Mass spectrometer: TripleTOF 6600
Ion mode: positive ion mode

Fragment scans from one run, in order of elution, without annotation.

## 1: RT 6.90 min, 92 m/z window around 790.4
|Mass|I|
|-----|-----|
|227.099|47|
|239.111|16|
|340.181|33|
|418.226|15|
|471.278|63|
|472.281|37|
|500.189|21|
|523.230|19|
|639.367|17|
|699.395|17|
|747.356|19|
|757.849|22|
|765.818|24|
|766.324|17|
|831.092|16|
|831.438|53|
|831.776|29|
|854.329|29|
|855.324|35|
|856.330|16|
|874.456|15|
|974.528|24|
|975.013|17|
|1022.414|41|
|1023.420|100|
|1024.420|46|
|1153.613|20|
|1154.114|25|

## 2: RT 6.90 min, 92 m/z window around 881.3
|Mass|I|
|-----|-----|
|328.144|37|
|403.159|23|
|427.226|24|
|472.273|30|
|480.289|29|
|487.176|29|
|502.222|23|
|701.273|28|
|766.363|23|
|800.345|24|
|843.374|36|
|843.399|50|
|843.880|82|
|844.374|40|
|844.407|25|
|853.404|23|
|854.395|36|
|877.405|36|
|878.402|67|
|879.414|24|
|880.431|53|
|881.406|40|
|881.914|74|
|881.945|31|
|882.416|100|
|882.919|46|
|899.411|46|
|1163.540|25|

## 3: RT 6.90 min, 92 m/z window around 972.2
|Mass|I|
|-----|-----|
|201.123|32|
|229.115|25|
|357.171|57|
|488.218|27|
|589.261|32|
|856.508|23|
|881.385|28|
|934.411|29|
|994.120|23|
|1015.476|24|
|1017.535|43|
|1076.535|100|
|1077.036|92|
|1077.073|29|
|1077.525|47|
|1078.030|34|
|1120.039|54|
|1120.081|43|
|1120.553|98|
|1121.037|42|
|1121.559|28|
|1122.533|23|
|1175.567|36|
|1184.091|68|
|1184.564|29|
|1184.599|26|
|1185.069|37|
|1185.129|25|

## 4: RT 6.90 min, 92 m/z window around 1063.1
|Mass|I|
|-----|-----|
|328.147|19|
|427.222|14|
|472.272|38|
|688.282|8|
|716.353|8|
|787.366|12|
|940.426|13|
|985.504|8|
|1039.487|10|
|1040.500|8|
|1070.006|47|
|1070.043|28|
|1070.520|100|
|1071.022|40|
|1071.058|11|
|1071.501|14|
|1072.517|9|
|1074.517|9|
|1075.021|10|
|1078.475|12|
|1081.014|14|
|1081.521|10|
|1082.014|10|
|1082.507|10|
|1092.522|8|
|1100.536|9|
|1110.018|8|
|1154.521|13|

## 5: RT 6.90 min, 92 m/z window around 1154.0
|Mass|I|
|-----|-----|
|733.293|55|
|814.204|63|
|859.439|65|
|903.238|55|
|925.319|50|
|926.419|75|
|931.391|50|
|941.912|56|
|991.499|81|
|1010.306|52|
|1013.420|82|
|1019.303|53|
|1033.358|82|
|1035.925|53|
|1050.924|65|
|1097.878|55|
|1105.362|64|
|1107.932|49|
|1113.376|83|
|1114.810|49|
|1117.418|55|
|1122.491|80|
|1134.439|56|
|1162.643|100|
|1168.608|63|
|1185.583|57|
|1194.682|89|
|1195.650|79|

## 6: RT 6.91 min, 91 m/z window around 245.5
|Mass|I|
|-----|-----|
|130.063|39|
|141.956|12|
|146.057|10|
|149.022|27|
|157.131|30|
|182.960|18|
|185.127|22|
|188.068|8|
|205.086|23|
|207.028|14|
|215.129|11|
|217.105|17|
|223.061|41|
|223.986|16|
|236.633|10|
|239.086|11|
|250.631|11|
|259.634|100|
|260.134|29|
|261.630|82|
|262.132|21|
|267.058|13|
|275.627|11|
|278.605|78|
|279.109|18|
|279.157|23|
|281.048|19|
|286.590|19|

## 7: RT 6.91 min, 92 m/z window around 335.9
|Mass|I|
|-----|-----|
|130.063|17|
|146.057|9|
|170.055|6|
|174.054|7|
|185.125|7|
|272.875|7|
|281.048|100|
|282.049|28|
|283.047|15|
|297.078|55|
|298.082|19|
|299.067|24|
|300.153|15|
|300.878|8|
|301.139|35|
|308.085|13|
|313.901|10|
|324.160|7|
|324.177|8|
|324.419|12|
|332.651|12|
|332.906|10|
|335.164|7|
|355.066|8|
|371.097|8|
|383.417|24|
|383.658|11|
|516.226|10|

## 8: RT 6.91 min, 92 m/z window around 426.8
|Mass|I|
|-----|-----|
|129.099|2|
|157.130|5|
|159.090|8|
|185.126|4|
|201.120|5|
|275.206|4|
|300.154|5|
|430.555|100|
|430.891|62|
|431.227|23|
|431.565|7|
|431.889|7|
|432.222|4|
|441.219|4|
|446.547|5|
|446.883|2|
|447.217|3|
|466.203|5|
|505.258|5|
|553.268|9|
|553.767|7|
|588.784|17|
|589.289|11|
|589.786|2|
|691.336|9|
|692.338|3|
|877.418|8|
|878.418|5|

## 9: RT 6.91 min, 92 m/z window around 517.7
|Mass|I|
|-----|-----|
|132.100|2|
|157.131|8|
|185.126|18|
|205.095|4|
|270.122|2|
|314.169|22|
|315.170|4|
|316.127|27|
|317.129|4|
|334.138|18|
|335.140|3|
|441.798|3|
|472.271|3|
|500.245|2|
|518.259|100|
|519.263|27|
|520.262|6|
|540.236|4|
|541.247|4|
|545.001|4|
|545.250|5|
|545.498|2|
|627.302|4|
|627.804|2|
|676.836|2|
|681.306|2|
|688.295|3|
|787.366|3|

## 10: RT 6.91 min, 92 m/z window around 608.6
|Mass|I|
|-----|-----|
|120.078|6|
|129.100|7|
|185.125|7|
|232.110|8|
|300.153|7|
|418.223|8|
|566.245|9|
|569.308|20|
|570.314|7|
|572.174|7|
|575.280|7|
|586.946|9|
|587.287|12|
|597.832|15|
|598.335|7|
|645.328|100|
|645.828|76|
|646.330|27|
|646.835|6|
|647.329|8|
|656.320|6|
|691.343|8|
|699.401|26|
|700.403|7|
|811.826|8|
|854.483|10|
|877.416|13|
|1105.526|6|

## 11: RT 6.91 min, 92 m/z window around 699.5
|Mass|I|
|-----|-----|
|199.105|8|
|227.100|9|
|246.179|6|
|328.147|8|
|427.215|7|
|471.278|6|
|472.273|20|
|473.275|5|
|679.991|7|
|680.329|7|
|713.680|100|
|714.014|65|
|714.350|34|
|714.685|14|
|715.019|6|
|716.349|16|
|716.682|11|
|717.017|6|
|746.846|10|
|747.348|8|
|834.377|8|
|834.883|7|
|856.907|7|
|857.410|6|
|940.433|6|
|1022.415|10|
|1023.416|5|
|1154.528|6|

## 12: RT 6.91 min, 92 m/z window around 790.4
|Mass|I|
|-----|-----|
|186.086|20|
|227.100|56|
|239.111|24|
|340.184|39|
|418.226|39|
|471.279|65|
|472.279|41|
|500.187|22|
|523.226|26|
|699.400|23|
|747.349|24|
|765.824|24|
|825.435|29|
|831.105|71|
|831.437|88|
|831.776|56|
|854.328|26|
|855.327|45|
|874.462|27|
|874.971|22|
|974.513|47|
|975.018|37|
|975.523|22|
|1022.413|54|
|1023.417|100|
|1024.413|56|
|1074.587|22|
|1154.116|38|

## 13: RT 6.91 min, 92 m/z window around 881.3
|Mass|I|
|-----|-----|
|227.099|10|
|328.148|27|
|400.143|19|
|427.215|17|
|480.285|18|
|487.177|15|
|488.184|11|
|586.245|11|
|787.359|12|
|800.335|13|
|843.383|100|
|843.884|92|
|844.386|41|
|844.887|13|
|860.409|10|
|861.086|13|
|877.406|11|
|878.416|16|
|881.409|14|
|881.926|43|
|882.428|36|
|882.920|11|
|886.428|12|
|899.408|25|
|900.420|13|
|998.472|15|
|1158.510|12|
|1162.558|14|

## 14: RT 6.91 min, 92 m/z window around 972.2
|Mass|I|
|-----|-----|
|201.121|38|
|229.119|14|
|357.172|68|
|488.215|16|
|540.235|19|
|589.262|20|
|804.345|13|
|982.448|12|
|993.484|15|
|993.797|13|
|994.165|14|
|997.526|11|
|1076.535|100|
|1077.037|93|
|1077.540|63|
|1078.036|24|
|1078.077|12|
|1120.051|71|
|1120.555|82|
|1121.057|47|
|1121.553|12|
|1175.561|19|
|1184.071|38|
|1184.116|11|
|1184.578|43|
|1184.622|17|
|1185.094|29|
|1185.586|12|

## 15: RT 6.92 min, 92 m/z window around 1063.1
|Mass|I|
|-----|-----|
|227.099|6|
|326.167|6|
|328.150|16|
|427.215|14|
|472.274|30|
|473.280|8|
|528.266|6|
|688.293|6|
|787.366|10|
|886.425|7|
|940.442|8|
|1039.501|8|
|1070.017|89|
|1070.520|100|
|1071.021|77|
|1071.522|28|
|1072.022|8|
|1074.017|5|
|1074.530|9|
|1075.026|6|
|1081.010|11|
|1081.508|15|
|1082.012|9|
|1082.504|7|
|1089.500|6|
|1100.505|6|
|1154.540|10|
|1155.523|7|

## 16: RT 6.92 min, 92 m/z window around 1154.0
|Mass|I|
|-----|-----|
|472.271|41|
|540.241|93|
|584.204|100|
|970.324|39|
|979.319|53|
|1009.380|46|
|1012.445|57|
|1053.472|55|
|1058.945|40|
|1061.915|43|
|1065.910|44|
|1074.907|48|
|1085.426|45|
|1089.453|45|
|1093.421|47|
|1094.354|47|
|1094.922|43|
|1103.988|45|
|1111.913|41|
|1115.923|47|
|1116.410|47|
|1117.934|44|
|1118.472|49|
|1118.897|42|
|1119.454|60|
|1122.470|53|
|1123.901|42|
|1139.385|41|

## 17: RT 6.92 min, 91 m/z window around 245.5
|Mass|I|
|-----|-----|
|130.063|31|
|146.058|9|
|149.021|8|
|157.131|21|
|182.960|8|
|185.126|18|
|188.067|7|
|205.087|12|
|207.032|8|
|217.104|7|
|223.060|16|
|223.984|7|
|236.631|9|
|243.130|7|
|250.628|12|
|259.632|100|
|260.134|22|
|261.629|66|
|262.132|16|
|267.059|7|
|275.626|8|
|278.606|62|
|279.108|20|
|279.155|9|
|281.048|8|
|286.591|21|
|314.169|6|
|316.128|7|

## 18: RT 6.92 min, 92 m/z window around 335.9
|Mass|I|
|-----|-----|
|130.063|18|
|157.134|6|
|185.127|7|
|272.878|8|
|281.047|100|
|282.050|30|
|283.046|18|
|294.608|5|
|295.891|5|
|297.080|66|
|298.082|22|
|299.066|28|
|300.067|7|
|300.155|7|
|300.891|5|
|301.140|35|
|302.143|8|
|308.089|16|
|313.905|11|
|316.125|11|
|324.170|10|
|334.137|7|
|355.066|9|
|359.194|10|
|371.097|8|
|383.407|8|
|383.665|10|
|516.232|8|

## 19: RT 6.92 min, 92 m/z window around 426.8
|Mass|I|
|-----|-----|
|129.099|4|
|157.130|6|
|159.090|8|
|185.126|5|
|201.120|6|
|262.114|5|
|300.153|5|
|429.216|6|
|430.555|100|
|430.888|65|
|431.224|25|
|431.886|5|
|436.198|6|
|436.398|8|
|436.597|5|
|446.551|5|
|447.219|5|
|451.211|6|
|466.205|27|
|467.211|7|
|505.259|7|
|553.269|9|
|553.768|5|
|588.784|14|
|589.287|9|
|691.336|10|
|877.416|10|
|878.417|5|

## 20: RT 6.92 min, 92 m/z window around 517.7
|Mass|I|
|-----|-----|
|157.131|7|
|185.127|16|
|205.095|3|
|314.169|20|
|315.172|3|
|316.127|24|
|317.129|4|
|334.138|16|
|335.140|3|
|472.270|3|
|500.246|2|
|518.259|100|
|519.262|28|
|520.263|5|
|535.510|3|
|535.761|2|
|540.239|4|
|541.006|3|
|541.253|5|
|544.997|6|
|545.248|5|
|545.500|3|
|548.989|2|
|627.301|5|
|627.803|3|
|676.832|3|
|688.294|3|
|787.361|3|

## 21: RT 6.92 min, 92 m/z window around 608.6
|Mass|I|
|-----|-----|
|120.078|14|
|129.098|11|
|157.131|13|
|185.125|18|
|214.154|11|
|314.167|13|
|350.203|13|
|371.189|12|
|418.228|13|
|489.261|11|
|532.241|12|
|566.238|29|
|569.309|54|
|570.317|19|
|572.177|15|
|575.278|15|
|597.832|15|
|627.309|11|
|633.322|13|
|645.325|100|
|645.831|62|
|646.330|26|
|699.400|32|
|700.408|12|
|707.413|11|
|811.828|18|
|812.321|15|
|877.419|12|

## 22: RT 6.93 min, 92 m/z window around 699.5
|Mass|I|
|-----|-----|
|171.110|5|
|199.106|8|
|227.100|8|
|246.179|6|
|326.169|4|
|328.148|9|
|427.214|8|
|472.274|21|
|473.277|5|
|679.994|8|
|680.330|7|
|713.684|100|
|714.017|71|
|714.351|34|
|714.689|12|
|715.021|4|
|716.350|16|
|716.683|10|
|717.019|5|
|746.846|4|
|787.362|4|
|834.383|9|
|834.885|7|
|856.908|9|
|857.412|7|
|940.432|6|
|971.468|4|
|1154.531|7|

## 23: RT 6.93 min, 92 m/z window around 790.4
|Mass|I|
|-----|-----|
|186.084|26|
|227.100|48|
|340.181|29|
|418.225|25|
|471.280|52|
|472.277|39|
|699.397|26|
|749.345|28|
|758.344|24|
|766.321|22|
|825.437|27|
|831.099|41|
|831.436|100|
|831.770|53|
|832.106|25|
|854.325|25|
|855.325|24|
|856.325|20|
|874.460|23|
|974.517|47|
|975.026|37|
|975.523|28|
|1022.419|35|
|1023.417|65|
|1024.414|37|
|1153.614|33|
|1154.624|24|
|1186.636|23|

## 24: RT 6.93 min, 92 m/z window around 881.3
|Mass|I|
|-----|-----|
|199.107|16|
|328.148|36|
|399.216|12|
|400.142|17|
|427.216|27|
|480.284|11|
|487.177|16|
|586.249|11|
|701.275|23|
|759.306|17|
|800.336|17|
|843.387|100|
|843.877|47|
|843.905|42|
|844.383|48|
|844.886|14|
|854.877|12|
|861.237|15|
|878.414|15|
|881.924|38|
|882.427|30|
|882.927|11|
|899.409|22|
|900.409|22|
|901.402|12|
|985.511|11|
|998.480|15|
|1162.542|11|

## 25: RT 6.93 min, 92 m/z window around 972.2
|Mass|I|
|-----|-----|
|101.067|9|
|201.121|21|
|229.117|9|
|357.174|46|
|488.212|13|
|540.242|17|
|589.261|11|
|619.325|9|
|657.362|10|
|804.366|11|
|877.450|9|
|993.488|10|
|994.138|10|
|1076.518|32|
|1076.548|27|
|1077.040|100|
|1077.535|38|
|1078.045|17|
|1120.044|51|
|1120.546|57|
|1120.592|14|
|1121.049|47|
|1121.548|19|
|1184.098|33|
|1184.580|31|
|1184.626|14|
|1185.087|23|
|1185.590|14|

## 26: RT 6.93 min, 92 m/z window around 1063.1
|Mass|I|
|-----|-----|
|227.103|5|
|328.148|15|
|427.217|12|
|472.272|28|
|473.277|6|
|528.262|6|
|787.359|8|
|853.403|6|
|886.431|7|
|940.424|10|
|1039.498|7|
|1070.018|90|
|1070.522|100|
|1071.024|60|
|1071.512|17|
|1071.546|12|
|1072.025|10|
|1074.019|8|
|1074.531|7|
|1075.039|6|
|1081.006|14|
|1081.513|16|
|1081.999|6|
|1082.498|7|
|1088.986|5|
|1089.491|6|
|1100.528|7|
|1154.529|12|

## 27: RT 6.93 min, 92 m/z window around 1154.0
|Mass|I|
|-----|-----|
|472.274|62|
|540.231|100|
|541.242|59|
|584.194|66|
|1008.411|61|
|1019.392|82|
|1040.899|66|
|1057.916|59|
|1068.435|58|
|1071.465|65|
|1081.891|60|
|1082.511|56|
|1084.418|60|
|1087.431|64|
|1094.420|73|
|1094.936|56|
|1095.910|64|
|1097.479|98|
|1098.405|81|
|1101.937|57|
|1106.420|70|
|1110.976|70|
|1112.943|85|
|1115.478|65|
|1115.966|63|
|1121.930|57|
|1125.496|69|
|1127.899|69|

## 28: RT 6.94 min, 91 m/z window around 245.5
|Mass|I|
|-----|-----|
|130.063|33|
|146.059|8|
|149.019|12|
|157.131|21|
|182.960|10|
|185.126|21|
|187.060|6|
|205.084|15|
|207.030|9|
|208.942|6|
|217.104|8|
|223.061|18|
|223.987|9|
|236.629|8|
|250.628|10|
|259.633|100|
|260.134|27|
|261.631|82|
|262.132|23|
|267.057|8|
|275.627|12|
|278.606|70|
|279.106|17|
|279.156|9|
|281.049|10|
|286.090|6|
|286.591|21|
|314.169|7|

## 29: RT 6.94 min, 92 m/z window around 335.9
|Mass|I|
|-----|-----|
|130.064|14|
|157.131|5|
|185.126|9|
|272.874|8|
|278.604|6|
|281.047|100|
|282.048|26|
|283.047|17|
|294.608|7|
|297.079|74|
|298.081|26|
|299.066|27|
|300.059|7|
|300.155|6|
|300.871|7|
|301.138|32|
|302.140|7|
|308.084|14|
|313.903|12|
|314.168|8|
|316.130|9|
|334.142|8|
|335.152|5|
|338.131|6|
|355.068|9|
|359.190|11|
|371.096|12|
|371.312|8|

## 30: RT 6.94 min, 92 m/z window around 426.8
|Mass|I|
|-----|-----|
|120.079|9|
|157.130|8|
|159.088|9|
|185.125|7|
|246.177|5|
|262.116|19|
|300.152|6|
|357.208|6|
|429.229|8|
|430.552|100|
|430.887|68|
|431.224|28|
|436.202|18|
|436.399|17|
|436.596|14|
|447.219|11|
|449.176|10|
|451.209|16|
|466.203|99|
|467.210|28|
|505.256|6|
|553.267|12|
|569.233|6|
|569.741|6|
|588.781|16|
|589.283|7|
|691.336|11|
|877.418|10|

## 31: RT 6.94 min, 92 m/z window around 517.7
|Mass|I|
|-----|-----|
|157.131|8|
|185.126|17|
|205.094|4|
|314.169|21|
|315.170|3|
|316.127|28|
|317.129|5|
|334.137|17|
|335.141|3|
|441.797|2|
|472.270|4|
|500.245|3|
|518.260|100|
|519.263|28|
|520.261|5|
|535.512|3|
|540.240|5|
|541.000|2|
|541.255|4|
|544.995|7|
|545.248|6|
|545.499|3|
|548.988|2|
|627.303|5|
|627.800|3|
|676.835|3|
|688.293|4|
|787.359|4|

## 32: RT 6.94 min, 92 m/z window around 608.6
|Mass|I|
|-----|-----|
|157.131|27|
|185.126|36|
|201.119|24|
|214.151|26|
|227.099|25|
|314.167|26|
|371.191|24|
|487.240|24|
|532.238|43|
|566.244|97|
|567.244|26|
|569.311|100|
|570.318|38|
|572.177|43|
|573.188|22|
|575.277|36|
|578.186|29|
|597.828|38|
|645.325|89|
|645.828|60|
|646.338|23|
|699.402|55|
|707.418|26|
|811.822|69|
|812.321|57|
|812.828|28|
|854.482|21|
|868.377|37|

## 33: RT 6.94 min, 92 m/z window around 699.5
|Mass|I|
|-----|-----|
|199.106|7|
|227.100|7|
|246.178|6|
|326.168|4|
|328.148|8|
|427.214|6|
|472.273|18|
|473.276|5|
|679.995|6|
|680.330|6|
|713.682|100|
|714.015|72|
|714.350|31|
|714.690|11|
|715.019|4|
|716.348|14|
|716.684|9|
|717.016|6|
|721.007|4|
|721.338|4|
|787.361|4|
|834.379|8|
|834.880|7|
|856.908|7|
|857.411|6|
|940.432|6|
|971.465|4|
|1154.528|6|

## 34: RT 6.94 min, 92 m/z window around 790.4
|Mass|I|
|-----|-----|
|186.086|26|
|227.100|48|
|340.181|29|
|418.231|42|
|471.274|47|
|472.281|40|
|699.398|26|
|749.345|24|
|759.301|20|
|825.428|23|
|831.104|67|
|831.438|100|
|831.774|50|
|854.323|25|
|855.328|21|
|874.469|30|
|874.971|24|
|974.528|39|
|975.022|36|
|1022.422|38|
|1023.413|73|
|1024.416|44|
|1024.565|22|
|1074.577|28|
|1075.082|22|
|1153.609|30|
|1154.111|55|
|1154.618|34|

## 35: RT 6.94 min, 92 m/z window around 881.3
|Mass|I|
|-----|-----|
|199.104|13|
|328.149|25|
|427.215|15|
|487.174|14|
|701.271|22|
|759.301|94|
|760.300|22|
|760.319|12|
|761.306|10|
|775.271|10|
|787.355|10|
|800.335|12|
|843.387|100|
|843.885|77|
|844.388|32|
|844.886|15|
|860.408|12|
|860.734|10|
|861.239|73|
|862.242|26|
|863.234|16|
|877.215|16|
|881.427|11|
|881.926|22|
|882.423|18|
|886.429|11|
|999.474|9|
|1158.500|13|

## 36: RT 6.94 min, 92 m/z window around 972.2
|Mass|I|
|-----|-----|
|201.122|26|
|357.174|56|
|488.208|18|
|540.241|16|
|589.259|17|
|657.366|56|
|694.433|21|
|796.365|29|
|798.385|17|
|804.359|20|
|877.427|19|
|993.498|13|
|994.141|12|
|999.500|16|
|1076.541|97|
|1077.042|100|
|1077.538|67|
|1078.046|15|
|1120.053|75|
|1120.551|82|
|1121.051|59|
|1121.561|24|
|1175.585|17|
|1184.080|38|
|1184.125|14|
|1184.578|53|
|1185.090|40|
|1185.591|14|

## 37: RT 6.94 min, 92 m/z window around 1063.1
|Mass|I|
|-----|-----|
|227.102|6|
|326.168|6|
|328.148|16|
|427.215|12|
|472.276|28|
|473.276|7|
|688.289|5|
|787.360|8|
|853.399|5|
|886.425|9|
|940.432|9|
|1039.503|9|
|1070.013|85|
|1070.524|100|
|1071.020|62|
|1071.516|27|
|1072.013|9|
|1072.518|5|
|1074.020|10|
|1074.531|12|
|1075.028|5|
|1081.000|11|
|1081.512|14|
|1082.003|8|
|1088.991|7|
|1091.996|5|
|1154.530|14|
|1155.532|6|

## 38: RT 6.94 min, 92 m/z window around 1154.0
|Mass|I|
|-----|-----|
|937.458|80|
|972.342|71|
|992.320|68|
|1051.423|62|
|1055.912|62|
|1074.388|66|
|1078.452|71|
|1087.907|67|
|1088.412|65|
|1090.448|71|
|1097.940|61|
|1100.394|75|
|1104.922|89|
|1105.412|85|
|1106.398|69|
|1107.935|67|
|1110.941|83|
|1111.975|95|
|1114.478|72|
|1118.417|72|
|1119.942|62|
|1120.459|60|
|1122.451|68|
|1122.971|80|
|1123.379|64|
|1123.462|60|
|1124.405|100|
|1130.936|64|

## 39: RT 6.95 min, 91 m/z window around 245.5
|Mass|I|
|-----|-----|
|130.063|33|
|146.057|13|
|149.021|13|
|157.132|21|
|182.958|18|
|185.126|20|
|201.006|7|
|205.084|18|
|207.030|10|
|215.129|10|
|217.106|13|
|223.061|30|
|223.986|12|
|230.888|8|
|236.631|9|
|250.627|10|
|259.633|68|
|260.133|21|
|261.631|100|
|262.133|27|
|267.057|10|
|273.167|8|
|275.627|10|
|278.607|62|
|279.108|12|
|279.157|21|
|281.051|15|
|286.591|17|

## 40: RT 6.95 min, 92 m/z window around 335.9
|Mass|I|
|-----|-----|
|130.063|5|
|185.129|4|
|254.868|5|
|258.861|4|
|272.879|7|
|281.049|100|
|282.050|24|
|283.047|16|
|295.893|4|
|297.080|62|
|298.079|20|
|299.058|10|
|299.078|15|
|300.068|8|
|300.876|6|
|301.137|28|
|301.887|4|
|302.144|5|
|308.088|9|
|313.899|6|
|314.170|5|
|316.131|4|
|320.121|4|
|327.037|4|
|355.064|9|
|359.193|7|
|371.101|10|
|371.312|5|

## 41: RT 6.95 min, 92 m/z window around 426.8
|Mass|I|
|-----|-----|
|120.077|12|
|159.091|7|
|185.125|5|
|246.180|8|
|262.116|21|
|357.209|5|
|385.121|5|
|429.220|10|
|430.553|59|
|430.886|45|
|431.223|15|
|436.194|18|
|436.406|18|
|436.599|6|
|441.800|6|
|442.111|6|
|445.122|5|
|445.795|6|
|449.180|12|
|451.213|18|
|452.219|5|
|466.206|100|
|467.208|27|
|468.212|6|
|505.262|5|
|569.243|5|
|588.783|6|
|691.335|6|

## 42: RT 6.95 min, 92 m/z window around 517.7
|Mass|I|
|-----|-----|
|157.131|8|
|185.127|17|
|205.094|4|
|314.169|22|
|315.171|4|
|316.127|25|
|317.129|4|
|334.139|18|
|335.140|3|
|441.799|4|
|445.793|3|
|472.273|4|
|500.247|3|
|518.260|100|
|519.261|27|
|520.263|6|
|540.239|5|
|541.249|4|
|545.001|8|
|545.251|9|
|545.496|4|
|548.993|3|
|549.238|3|
|627.306|6|
|627.801|3|
|676.840|4|
|688.295|5|
|787.363|5|

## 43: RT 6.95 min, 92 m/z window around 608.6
|Mass|I|
|-----|-----|
|132.100|32|
|157.133|23|
|185.126|35|
|187.142|31|
|314.172|33|
|487.237|31|
|532.245|29|
|566.246|100|
|568.239|29|
|569.313|80|
|570.313|24|
|572.177|30|
|573.318|25|
|578.193|33|
|633.317|21|
|645.324|51|
|646.326|25|
|698.767|33|
|699.388|37|
|811.817|95|
|812.328|56|
|812.824|28|
|820.450|22|
|854.484|24|
|868.361|36|
|868.865|35|
|869.371|31|
|913.459|28|

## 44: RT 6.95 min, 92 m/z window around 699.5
|Mass|I|
|-----|-----|
|171.110|5|
|199.105|7|
|227.101|7|
|246.179|6|
|328.148|10|
|427.215|8|
|472.273|21|
|473.277|5|
|679.998|8|
|680.331|7|
|680.663|4|
|713.683|100|
|714.016|74|
|714.350|37|
|714.690|15|
|715.019|6|
|716.347|15|
|716.687|10|
|717.019|7|
|721.003|5|
|721.342|5|
|834.381|9|
|834.881|7|
|856.907|8|
|857.410|7|
|940.432|7|
|970.966|5|
|1154.529|7|

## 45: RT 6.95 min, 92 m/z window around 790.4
|Mass|I|
|-----|-----|
|129.101|27|
|199.106|30|
|227.100|56|
|340.185|34|
|418.229|29|
|471.274|40|
|472.284|43|
|657.362|97|
|658.374|28|
|694.427|29|
|753.348|29|
|759.303|100|
|760.296|37|
|787.373|29|
|831.091|27|
|831.457|36|
|831.770|42|
|974.510|42|
|975.036|44|
|975.515|35|
|976.022|28|
|1022.414|47|
|1023.405|60|
|1024.417|48|
|1025.421|32|
|1153.606|40|
|1154.118|46|
|1186.640|29|

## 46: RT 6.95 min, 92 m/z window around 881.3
|Mass|I|
|-----|-----|
|328.157|7|
|400.144|6|
|427.215|6|
|759.299|100|
|760.304|27|
|761.303|10|
|775.268|13|
|776.275|4|
|787.355|5|
|793.861|4|
|796.372|4|
|800.340|5|
|834.409|4|
|843.386|22|
|843.890|23|
|844.393|8|
|854.372|4|
|861.239|67|
|862.238|18|
|863.244|12|
|877.211|15|
|878.219|5|
|878.431|4|
|882.417|6|
|899.411|7|
|900.415|5|
|1036.602|4|
|1107.484|4|

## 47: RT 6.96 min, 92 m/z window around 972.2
|Mass|I|
|-----|-----|
|201.121|12|
|357.174|32|
|589.266|10|
|657.362|100|
|658.369|36|
|659.376|14|
|694.431|43|
|695.433|12|
|796.371|48|
|797.368|19|
|798.376|10|
|804.363|9|
|993.815|10|
|1076.514|13|
|1076.555|22|
|1077.024|19|
|1077.055|30|
|1077.531|19|
|1077.580|12|
|1078.036|9|
|1120.036|16|
|1120.057|21|
|1120.550|16|
|1120.587|10|
|1121.059|29|
|1184.101|29|
|1184.565|14|
|1185.077|23|

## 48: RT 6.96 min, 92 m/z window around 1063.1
|Mass|I|
|-----|-----|
|199.107|6|
|227.101|5|
|326.163|6|
|328.146|15|
|427.217|15|
|472.275|36|
|473.273|7|
|528.265|7|
|787.383|6|
|853.402|6|
|886.431|9|
|940.441|11|
|1039.485|7|
|1070.014|96|
|1070.520|100|
|1071.017|58|
|1071.519|22|
|1072.018|11|
|1074.015|7|
|1074.536|11|
|1075.025|8|
|1081.003|11|
|1081.506|14|
|1082.001|7|
|1088.985|6|
|1100.502|7|
|1154.521|12|
|1155.541|10|

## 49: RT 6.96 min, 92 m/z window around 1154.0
|Mass|I|
|-----|-----|
|472.279|37|
|934.288|40|
|1039.888|35|
|1050.444|48|
|1062.412|36|
|1063.368|36|
|1068.422|52|
|1074.411|36|
|1084.390|43|
|1091.428|51|
|1092.360|35|
|1093.912|51|
|1094.438|100|
|1096.407|40|
|1097.441|40|
|1099.932|33|
|1101.893|35|
|1104.425|51|
|1104.924|46|
|1108.868|33|
|1109.432|33|
|1113.427|46|
|1114.992|51|
|1118.968|57|
|1120.514|44|
|1123.393|33|
|1129.398|37|
|1135.381|37|

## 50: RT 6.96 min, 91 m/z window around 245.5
|Mass|I|
|-----|-----|
|130.063|21|
|141.956|14|
|146.059|12|
|149.020|28|
|157.132|20|
|182.959|34|
|185.127|21|
|190.936|11|
|205.084|19|
|207.029|16|
|208.940|13|
|214.914|12|
|215.127|11|
|217.102|18|
|223.061|49|
|223.987|22|
|239.087|15|
|259.633|62|
|260.134|17|
|261.629|100|
|262.130|23|
|267.060|17|
|273.165|11|
|278.605|40|
|279.103|12|
|279.159|32|
|281.047|22|
|286.592|15|

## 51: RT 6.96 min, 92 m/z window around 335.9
|Mass|I|
|-----|-----|
|130.064|4|
|214.914|5|
|254.866|4|
|258.857|7|
|272.875|9|
|279.859|4|
|281.048|100|
|282.049|24|
|283.045|15|
|295.885|5|
|297.078|67|
|298.080|17|
|298.870|4|
|299.066|30|
|300.869|5|
|301.072|4|
|301.141|33|
|302.142|7|
|308.086|11|
|313.901|10|
|315.880|4|
|338.138|5|
|341.088|5|
|355.068|10|
|359.192|7|
|371.099|7|
|371.310|5|
|372.094|5|
